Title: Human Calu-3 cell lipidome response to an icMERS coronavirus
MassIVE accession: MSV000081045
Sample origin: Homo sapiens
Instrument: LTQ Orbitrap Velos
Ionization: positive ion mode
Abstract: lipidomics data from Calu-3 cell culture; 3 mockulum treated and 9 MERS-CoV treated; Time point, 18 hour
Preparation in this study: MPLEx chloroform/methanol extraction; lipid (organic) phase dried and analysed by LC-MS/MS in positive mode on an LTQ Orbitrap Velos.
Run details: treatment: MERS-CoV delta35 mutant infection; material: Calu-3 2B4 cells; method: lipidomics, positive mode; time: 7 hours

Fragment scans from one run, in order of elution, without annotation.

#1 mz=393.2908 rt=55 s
over 50% | 375.108
10 to 50% | 113.931 123.093 148.982 150.084 281.114 305.287 333.050 334.028 376.347

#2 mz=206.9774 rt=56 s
over 50% | 189.057
10 to 50% | 83.078 94.940 147.150 165.136 193.036
up to 10% | 89.034 131.171 163.111 190.038

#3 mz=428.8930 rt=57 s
over 50% | 318.894 341.057
10 to 50% | 270.290 359.089 411.019
up to 10% | 340.042 354.025 360.403 369.061 401.957

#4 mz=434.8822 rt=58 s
over 50% | 322.939
10 to 50% | 98.964 307.323 320.929 324.936 360.964 391.104 416.737 417.400 428.706

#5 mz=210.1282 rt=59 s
over 50% | 192.105
10 to 50% | 94.927 151.140 165.049 170.163 193.062
up to 10% | 134.033 167.125 179.941 194.074

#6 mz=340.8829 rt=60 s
over 50% | 322.941
10 to 50% | 237.184
up to 10% | 125.002 209.131 227.033 267.279 294.994 298.944 313.156 325.066

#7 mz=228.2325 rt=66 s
over 50% | 210.208 211.126
10 to 50% | 88.099 95.015 116.087 158.133 165.042 169.054 185.126 192.246

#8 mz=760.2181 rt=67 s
over 50% | 281.053 430.154 504.218 505.219
10 to 50% | 221.191 343.048 356.347 431.187 502.914 717.076

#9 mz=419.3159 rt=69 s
over 50% | 275.161 293.199 401.206
10 to 50% | 85.088 127.163 249.836 266.825 297.138 359.078 360.224

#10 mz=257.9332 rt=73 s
over 50% | 197.923 241.231
10 to 50% | 59.027 137.137 200.190 212.214 216.990 223.126 235.128 240.086

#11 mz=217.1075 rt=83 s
over 50% | 155.088 173.005 199.055
10 to 50% | 111.009 158.161 200.110
up to 10% | 89.081 128.982 130.045 155.912

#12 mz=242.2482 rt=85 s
over 50% | 225.239 242.249
10 to 50% | 183.192 197.251 197.931 214.207 224.143 226.134
up to 10% | 169.944 203.161

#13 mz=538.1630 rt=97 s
over 50% | 521.043
10 to 50% | 477.860 505.199
up to 10% | 281.046 283.127 300.698 431.363 453.924 519.721 521.661

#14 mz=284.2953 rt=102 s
over 50% | 239.278 266.217 267.129
10 to 50% | 135.892 171.861 222.968 240.816 242.984 248.220 249.301

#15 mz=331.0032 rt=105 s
over 50% | 253.025 313.198
10 to 50% | 169.090 177.036 198.972 254.120 255.024 257.183 314.140
up to 10% | 175.063

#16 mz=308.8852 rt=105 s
over 50% | 291.246
10 to 50% | 204.926 235.146 263.142 265.283 273.306 290.239
up to 10% | 111.087 213.142 251.078

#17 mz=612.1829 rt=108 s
over 50% | 355.263 357.119
10 to 50% | 221.020 356.233 426.955 526.955 569.081 579.277 593.887 595.023

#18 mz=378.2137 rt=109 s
over 50% | 361.016
10 to 50% | 169.080 266.076 287.242 290.213 292.979 318.861 337.074 343.268 362.172

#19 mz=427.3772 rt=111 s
over 50% | 269.226
10 to 50% | 129.008 185.116 287.230 315.277
up to 10% | 203.153 297.160 328.797 367.845 409.113

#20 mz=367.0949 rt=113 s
over 50% | 309.086 340.049 349.071
10 to 50% | 209.061 285.826 306.907 308.329 321.094 323.013 349.898

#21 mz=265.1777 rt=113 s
over 50% | 206.140 247.121
10 to 50% | 145.098 207.175 209.219
up to 10% | 123.048 135.072 165.070 177.224 219.138

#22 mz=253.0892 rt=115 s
over 50% | 235.225
10 to 50% | 151.119 175.059 177.092 207.186 210.981 217.161
up to 10% | 165.211 195.138 209.085

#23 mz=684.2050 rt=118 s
over 50% | 429.139
10 to 50% | 340.933 355.160 666.323 667.254
up to 10% | 343.408 568.890 640.381 651.243 676.443

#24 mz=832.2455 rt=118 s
over 50% | 355.131
10 to 50% | 267.020 281.104 429.195 647.576 731.695 747.093 772.294 813.883
up to 10% | 645.427

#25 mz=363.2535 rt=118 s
over 50% | 344.922
10 to 50% | 99.106 131.042 169.115 240.168 247.158 303.353 317.212 319.674 321.006

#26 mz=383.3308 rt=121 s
over 50% | 365.190
10 to 50% | 81.100 241.166 247.279 284.849 322.990 324.218 327.099 340.069 366.212

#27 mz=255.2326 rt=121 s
over 50% | 237.172
10 to 50% | 195.123 238.166
up to 10% | 100.140 143.100 149.161 151.086 171.104 199.118 214.940

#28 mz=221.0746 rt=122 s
over 50% | 203.195
10 to 50% | 140.958 179.195
up to 10% | 158.111 163.081 175.119 176.934 178.050 185.137 204.190

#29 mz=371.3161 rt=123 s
over 50% | 259.199 355.145
10 to 50% | 129.086 147.089 241.235 312.959 327.095 353.282 354.310 356.151

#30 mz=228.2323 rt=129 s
over 50% | 210.091 211.180
10 to 50% | 113.095 130.138 149.187 164.985 169.073 183.087 192.042 201.192

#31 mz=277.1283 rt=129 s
over 50% | 259.182
10 to 50% | 153.105 203.129 216.962 219.241 221.125 231.128 233.046 261.270
up to 10% | 247.093

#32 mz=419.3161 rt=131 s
over 50% | 127.049 293.274 401.091
10 to 50% | 149.013 275.186 358.896 361.046 374.870 396.667 402.136

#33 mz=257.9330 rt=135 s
over 50% | 241.154
10 to 50% | 161.120 194.073 200.088 212.185 222.283 240.185 241.872
up to 10% | 181.155 225.228

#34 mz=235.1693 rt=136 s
over 50% | 179.105
10 to 50% | 128.990 137.046 165.111 175.127 180.056 190.931 219.187
up to 10% | 122.936 163.059

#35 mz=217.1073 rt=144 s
over 50% | 155.041 173.047 199.044
up to 10% | 83.080 89.015 111.131 128.911 157.158 175.165

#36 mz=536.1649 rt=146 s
over 50% | 281.051 299.062
10 to 50% | 147.066 149.045 221.083 341.018 344.976 415.036
up to 10% | 223.063 280.815

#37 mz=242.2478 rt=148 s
over 50% | 201.042 224.081 225.191
10 to 50% | 169.197 182.173 183.137 202.005 207.245 215.955
up to 10% | 162.932

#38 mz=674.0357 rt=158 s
over 50% | 562.144 655.987
10 to 50% | 266.953 351.219 471.095 512.938 544.930 576.007 576.912 646.023

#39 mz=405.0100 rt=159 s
over 50% | 97.028 164.920 306.852 357.026 358.026
10 to 50% | 199.110 208.952 256.814 284.868 301.974

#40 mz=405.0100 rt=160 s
over 50% | 275.033 307.029 387.422
10 to 50% | 96.966 216.998 293.051 347.010 361.163 386.746 397.194

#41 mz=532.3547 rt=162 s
over 50% | 375.172 431.235
10 to 50% | 487.297
up to 10% | 319.109 532.355

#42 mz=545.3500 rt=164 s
over 50% | 527.443
10 to 50% | 487.216 528.449 534.098 536.087 536.913
up to 10% | 489.297 500.470 501.425 509.531

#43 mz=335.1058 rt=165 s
over 50% | 159.948 216.994 335.101
10 to 50% | 175.976 317.112
up to 10% | 219.974

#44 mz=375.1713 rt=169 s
over 50% | 319.109 375.172
10 to 50% | 263.047

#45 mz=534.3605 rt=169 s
over 50% | 376.175 377.178 433.241
10 to 50% | 375.172 432.238 489.303
up to 10% | 320.115 431.233 488.304 534.364

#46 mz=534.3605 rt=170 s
over 50% | 489.320
10 to 50% | 432.282 433.260 488.387
up to 10% | 431.283 487.501

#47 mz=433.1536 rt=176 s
over 50% | 377.125
10 to 50% | 279.095 321.030 416.280
up to 10% | 215.132 222.983 244.965 335.173 376.253 415.317

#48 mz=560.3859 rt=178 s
over 50% | 497.421 515.464 543.408
10 to 50% | 479.456 483.274 487.296 525.310 542.499 549.009 551.771

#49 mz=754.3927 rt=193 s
over 50% | 268.143
10 to 50% | 709.608 736.667 737.586
up to 10% | 306.106 321.278 655.437 686.919 696.401 719.603

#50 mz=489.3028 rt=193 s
over 50% | 376.175 377.178
10 to 50% | 375.172 432.238 433.241
up to 10% | 320.112 321.117 489.305

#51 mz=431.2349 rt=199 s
over 50% | 98.984 375.172
10 to 50% | 128.954 208.953 295.090 319.109
up to 10% | 160.034 210.950 263.047 324.907

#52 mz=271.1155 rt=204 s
over 50% | 197.036
10 to 50% | 123.005 136.956 239.161 253.090 254.216
up to 10% | 113.145 160.038 181.014 183.089

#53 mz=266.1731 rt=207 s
over 50% | 266.173
10 to 50% | 128.953 226.904
up to 10% | 94.093 97.892 148.957 150.170 164.930

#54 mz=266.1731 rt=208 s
over 50% | 129.034 148.989 248.175
10 to 50% | 72.071 135.073 150.063 169.195 193.207 197.088 249.219

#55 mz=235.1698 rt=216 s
over 50% | 179.087 217.133
10 to 50% | 177.072 218.114
up to 10% | 119.031 151.035 161.180 176.186 180.048 219.113

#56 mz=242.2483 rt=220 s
over 50% | 224.111 225.157
10 to 50% | 100.134 114.088 171.165 184.000 191.089 196.055 197.105 200.134

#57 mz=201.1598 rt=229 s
over 50% | 74.036 138.020 156.048 171.060 183.053
10 to 50% | 102.015 123.024 168.048 173.112 184.128

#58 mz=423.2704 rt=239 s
over 50% | 317.025 405.326 415.018
10 to 50% | 285.939 293.329 302.164 314.137 329.280 347.361 365.315

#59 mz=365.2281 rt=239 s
over 50% | 174.149 196.092
10 to 50% | 232.193 250.196 289.724 306.987 327.964 341.091 353.731 354.698

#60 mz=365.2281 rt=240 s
over 50% | 347.275
10 to 50% | 156.135 174.140 175.228 257.248 287.055 307.283 333.375 348.320 349.386

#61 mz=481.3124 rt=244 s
over 50% | 473.019
10 to 50% | 405.391 463.376
up to 10% | 335.288 350.224 369.367 387.263 421.289 423.337 464.372

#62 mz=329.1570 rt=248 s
over 50% | 197.075 255.134
10 to 50% | 122.971 137.011 181.038 183.030 195.072 253.101 269.234 311.299

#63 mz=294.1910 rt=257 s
over 50% | 276.208 277.200
10 to 50% | 259.171
up to 10% | 170.104 184.048 224.208 231.190 236.124 241.249 258.293

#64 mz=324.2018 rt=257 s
over 50% | 183.062 261.178 289.179 306.201
10 to 50% | 110.937 139.997 172.151

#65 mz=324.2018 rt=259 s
over 50% | 306.272 307.247
10 to 50% | 193.057 267.167 272.288 273.236 279.215 288.236 290.242 308.277

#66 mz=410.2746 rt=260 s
over 50% | 329.190 347.135 392.321
10 to 50% | 97.081 99.031 122.962 141.055 295.180 313.227 323.156

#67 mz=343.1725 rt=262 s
over 50% | 255.091
10 to 50% | 123.043 181.106 183.024 195.100 197.143 211.079 243.081 269.249 325.232

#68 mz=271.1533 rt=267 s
over 50% | 271.151
10 to 50% | 197.115
up to 10% | 113.060 139.073 181.084 183.062 199.133 215.046 217.142 253.227

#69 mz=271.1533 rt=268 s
over 50% | 113.041 139.070 197.091 253.217
10 to 50% | 155.112 171.148 181.139 183.004 199.165 225.277

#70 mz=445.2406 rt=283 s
over 50% | 195.071 371.245
10 to 50% | 181.055 197.096 239.087 253.153 311.213 313.194 385.327 429.189

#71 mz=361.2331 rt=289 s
over 50% | 343.241 344.229
10 to 50% | 235.166 245.978 298.316 313.246 315.301 316.260 317.225 319.135

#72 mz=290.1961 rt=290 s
over 50% | 273.185
10 to 50% | 255.174
up to 10% | 147.080 161.096 170.118 175.111 227.179 237.164 245.190 272.201

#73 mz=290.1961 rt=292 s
over 50% | 273.226
10 to 50% | 245.160 255.229 272.208
up to 10% | 127.017 170.080 171.069 185.106 227.100 274.179

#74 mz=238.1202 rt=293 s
over 50% | 156.085
10 to 50% | 179.993 220.103 221.146
up to 10% | 98.076 156.982 185.231 203.103

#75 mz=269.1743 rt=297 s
over 50% | 209.154 269.171
10 to 50% | 109.101 123.117 128.953 163.148 165.164 205.158 233.153 251.164

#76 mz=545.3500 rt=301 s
over 50% | 237.042 328.893 425.341 459.901 471.399 487.087 527.115 528.281 534.508 536.886

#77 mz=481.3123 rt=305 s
over 50% | 405.353 423.281
10 to 50% | 157.112 369.268 387.373 463.251
up to 10% | 123.165 397.016 421.421 437.189

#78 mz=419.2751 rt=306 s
over 50% | 275.128 401.351
10 to 50% | 293.214 334.388 335.152 356.322 361.310 374.327 384.225 402.271

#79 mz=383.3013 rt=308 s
over 50% | 251.125 309.168
10 to 50% | 181.085 182.099 193.084 195.101 196.116 295.150 323.182 327.079

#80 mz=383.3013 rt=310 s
over 50% | 325.244
10 to 50% | 251.153 295.133 309.179 323.180 348.286 365.304
up to 10% | 253.035 267.199 366.275

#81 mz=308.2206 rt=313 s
over 50% | 308.219
10 to 50% | 273.185 291.195
up to 10% | 137.096 155.106 172.133 193.122 245.189 255.174 290.211

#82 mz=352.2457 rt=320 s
over 50% | 334.262 335.253
10 to 50% | 195.085 221.070 289.270 292.290 295.228 307.292
up to 10% | 316.698 320.253

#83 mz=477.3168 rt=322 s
over 50% | 383.346 419.354 459.431
10 to 50% | 251.176 367.160 378.337 401.273 417.253 418.000 460.473

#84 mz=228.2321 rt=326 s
over 50% | 193.101 211.126
10 to 50% | 175.164 210.118
up to 10% | 97.099 151.128 168.138 169.166

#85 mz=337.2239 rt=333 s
over 50% | 292.207
10 to 50% | 319.282
up to 10% | 279.258 320.321

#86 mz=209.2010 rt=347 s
over 50% | 191.178
10 to 50% | 123.054 149.041 151.093 192.104
up to 10% | 113.001 135.064 153.048 163.077 167.072

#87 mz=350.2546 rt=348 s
over 50% | 292.207 332.180
10 to 50% | 194.206 220.046 224.139 234.135 287.148 304.179 318.321 333.227

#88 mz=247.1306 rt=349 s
over 50% | 219.105 229.167
10 to 50% | 125.056 149.011 151.061 189.149 191.008 201.057 203.086 205.195

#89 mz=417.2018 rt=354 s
over 50% | 372.314 399.233
10 to 50% | 297.186 357.155 359.299 361.092 371.384 385.274 389.225 400.258

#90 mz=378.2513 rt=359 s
over 50% | 360.228
10 to 50% | 292.202
up to 10% | 276.171 277.155 286.156 304.203 332.233

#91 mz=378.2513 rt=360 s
over 50% | 292.154 360.219
10 to 50% | 361.197
up to 10% | 239.176 293.174 304.229 315.191 318.166 332.388 333.209

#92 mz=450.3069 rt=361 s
over 50% | 392.228 394.148 432.285
10 to 50% | 387.268 391.308 393.082 395.271 418.190 433.269
up to 10% | 296.192

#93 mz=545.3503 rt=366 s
over 50% | 353.217 429.212 471.449 527.422 545.351
10 to 50% | 237.152 311.204 411.295 487.368 528.305

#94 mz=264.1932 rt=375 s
over 50% | 247.104
10 to 50% | 229.228 246.127
up to 10% | 166.128 201.176 207.091 208.135 219.165 222.158 236.126

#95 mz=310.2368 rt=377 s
over 50% | 310.235
10 to 50% | 275.200 293.211
up to 10% | 109.101 147.116 229.195 247.206 257.191 265.218 292.227

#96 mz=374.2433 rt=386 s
over 50% | 319.095
10 to 50% | 356.221
up to 10% | 263.096 273.292 290.220 291.166 311.212 329.232 357.225

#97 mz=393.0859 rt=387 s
over 50% | 337.034
10 to 50% | 292.185 293.211 348.258
up to 10% | 338.021 375.288

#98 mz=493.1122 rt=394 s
over 50% | 493.113
10 to 50% | 102.128
up to 10% | 103.937 120.836 214.147 237.765 292.201 418.178 436.700 476.486

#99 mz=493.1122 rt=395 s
over 50% | 392.295 435.264 475.445 476.413
10 to 50% | 293.228 388.369 393.358 394.422 408.216 433.392

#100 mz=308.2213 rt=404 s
over 50% | 308.220
10 to 50% | 273.185 291.195
up to 10% | 163.112 179.107 193.122 207.138 245.190 263.200 290.211
